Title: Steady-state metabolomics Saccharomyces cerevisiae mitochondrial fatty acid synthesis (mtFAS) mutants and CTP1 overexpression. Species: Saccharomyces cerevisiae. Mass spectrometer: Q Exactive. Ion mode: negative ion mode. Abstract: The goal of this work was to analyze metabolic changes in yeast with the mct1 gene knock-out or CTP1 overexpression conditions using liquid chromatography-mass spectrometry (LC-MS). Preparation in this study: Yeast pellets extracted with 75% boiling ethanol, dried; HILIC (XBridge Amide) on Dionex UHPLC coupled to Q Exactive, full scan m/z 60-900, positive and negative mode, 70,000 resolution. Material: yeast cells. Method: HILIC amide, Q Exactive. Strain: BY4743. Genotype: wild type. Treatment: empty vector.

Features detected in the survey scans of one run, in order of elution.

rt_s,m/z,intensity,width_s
339,309.026,4.6e6,2
339,132.040,2.8e6,4
339,97.005,2.3e6,3
339,147.032,6.4e6,4
339,118.005,2.2e6,4
339,171.032,1.9e6,4
339,147.040,1.5e6,2
340,279.039,4.4e6,2
340,121.028,3.9e6,2
340,175.026,1.4e6,3
340,82.030,5.8e6,2
340,107.038,4.9e6,2
340,94.005,1.6e6,2
341,82.041,5.0e6,3
341,81.046,3.5e6,4
342,106.045,5.2e6,1
342,82.041,5.0e6,2
342,106.037,2.6e6,3
342,121.056,1.8e6,3
343,254.116,6.8e6,2
343,136.892,4.6e6,2
343,135.026,1.7e6,6
344,103.018,1.4e6,2
344,134.073,3.9e6,20
344,91.034,1.9e6,2
344,110.045,1.7e6,14
345,82.030,6.1e6,8
345,82.041,5.4e6,3
345,110.036,5.2e6,5
345,119.062,4.2e6,18
345,81.046,3.7e6,4
345,92.034,1.7e6,10
345,106.046,1.5e6,4
346,131.062,2.1e6,18
346,120.061,1.6e6,10
346,134.048,9.5e6,5
346,234.957,5.2e6,2
347,89.015,9.3e6,2
347,150.068,9.0e6,19
347,123.057,7.7e6,27
347,119.025,7.1e6,16
347,115.031,5.3e6,13
347,82.041,5.0e6,2
347,205.073,4.9e6,14
347,108.021,3.9e6,5
347,107.038,3.2e6,1
347,121.028,2.9e6,2
347,117.046,2.6e6,21
347,170.073,2.6e6,12
347,222.079,2.1e6,19
347,164.083,2.1e6,16
347,213.078,2.0e6,14
347,166.062,2.0e6,18
347,129.034,1.8e6,5
347,124.016,1.7e6,5
347,94.041,1.7e6,6
347,103.031,1.5e6,12
347,120.021,6.3e6,2
347,208.063,2.1e6,7
347,93.046,1.4e6,16
347,452.280,6.6e6,12
347,187.099,1.5e6,14
348,144.044,2.9e6,2
348,129.046,2.4e6,13
348,118.005,2.2e6,2
348,145.016,2.2e6,2
349,82.041,5.3e6,5
349,156.057,8.4e6,13
349,142.041,6.8e6,13
349,133.041,6.7e6,14
349,155.037,6.6e6,7
349,174.067,4.0e6,17
349,110.036,4.0e6,5
349,197.083,2.8e6,17
349,79.030,2.7e6,18
349,132.061,2.6e6,9
349,121.028,2.5e6,1
349,118.005,2.2e6,1
349,160.071,1.7e6,10
349,103.018,1.7e6,2
349,124.016,1.6e6,1
349,186.068,1.6e6,9
350,183.068,8.6e6,13
350,189.078,6.2e6,18
350,117.021,4.0e6,3
350,141.021,3.4e6,2
350,172.052,3.1e6,13
350,195.068,2.7e6,11
350,240.089,2.4e6,13
350,172.071,2.3e6,13
350,203.058,2.0e6,8
350,145.016,1.8e6,2
350,211.063,1.4e6,2
350,244.084,1.4e6,20
350,226.074,3.0e6,13
350,176.083,2.7e6,14
350,226.110,1.6e6,20
350,253.121,1.5e6,9
350,134.048,9.8e6,2
350,453.283,1.6e6,11
350,526.315,1.9e6,4
351,181.052,3.2e6,17
351,242.105,1.9e6,13
351,154.041,1.6e6,3
352,509.300,1.7e6,3
352,82.030,5.4e6,1
352,81.046,3.4e6,6
352,245.078,1.9e6,17
352,215.094,1.5e6,13
353,82.030,5.6e6,2
353,135.057,4.2e6,17
353,147.057,1.9e6,17
353,190.018,2.3e6,5
354,85.004,4.4e6,23
354,136.892,3.5e6,2
354,112.041,1.7e6,12
354,173.072,2.7e6,6
355,134.048,8.7e6,2
355,133.052,8.4e6,3
355,424.247,5.3e6,7
355,82.030,5.0e6,2
355,82.041,3.9e6,2
355,396.216,2.5e6,6
355,571.289,2.2e6,7
355,190.062,2.0e6,22
355,94.030,1.7e6,13
355,136.892,3.2e6,2
356,178.062,2.2e6,17
356,151.052,1.8e6,20
356,82.030,4.4e6,2
357,133.052,8.4e6,4
357,134.048,6.8e6,3
357,82.041,3.7e6,4
357,97.041,2.7e6,17
357,139.052,1.7e6,20
357,106.038,1.7e6,2
358,318.065,2.2e6,11
359,522.284,9.9e6,4
359,407.221,5.4e6,6
359,133.052,4.9e6,1
359,82.041,2.0e6,1
359,409.237,2.0e6,6
359,640.347,1.6e6,4
360,82.030,3.6e6,2
361,98.025,2.9e6,2
361,136.892,3.4e6,1
361,134.048,3.1e6,3
361,132.868,1.5e6,1
361,496.269,9.0e6,3
361,597.305,6.1e6,2
361,495.256,4.1e6,3
361,368.184,1.8e6,4
362,497.272,2.2e6,3
363,104.026,1.5e6,1
363,612.316,5.1e6,3
363,134.895,2.7e6,1
363,201.026,1.9e6,8
363,468.237,1.6e6,2
363,569.274,9.6e6,2
364,134.895,2.2e6,1
364,134.048,1.8e6,2
364,83.025,7.3e6,1
364,150.068,2.2e6,2
364,98.025,2.1e6,2
364,110.036,1.7e6,2
364,82.041,1.5e6,1
364,108.021,1.4e6,1
365,122.025,3.0e6,2
366,543.258,1.7e6,4
367,134.895,4.5e6,1
367,109.041,2.8e6,2
367,83.025,2.7e6,2
368,122.025,3.7e6,1
368,133.051,3.4e6,1
368,132.868,2.9e6,1
368,116.929,2.1e6,2
368,543.258,1.9e6,2
368,569.274,1.6e6,2
369,85.005,2.3e6,2
369,109.041,3.4e6,1
369,83.025,3.0e6,1
369,91.030,2.7e6,1
369,93.010,2.2e6,7
369,132.057,1.9e6,2
370,111.020,6.9e6,1
370,122.025,2.6e6,2
370,133.051,2.5e6,2
372,106.041,8.5e6,1
372,83.025,2.5e6,1
372,109.041,2.4e6,1
373,85.005,2.0e6,2
374,133.051,1.4e6,2
375,109.041,2.9e6,2
376,93.010,1.7e6,3
376,210.946,8.0e6,4
376,255.935,2.4e6,4
376,125.929,1.9e6,4
376,151.026,1.6e6,3
376,487.195,1.5e6,3
376,96.961,3.1e6,17
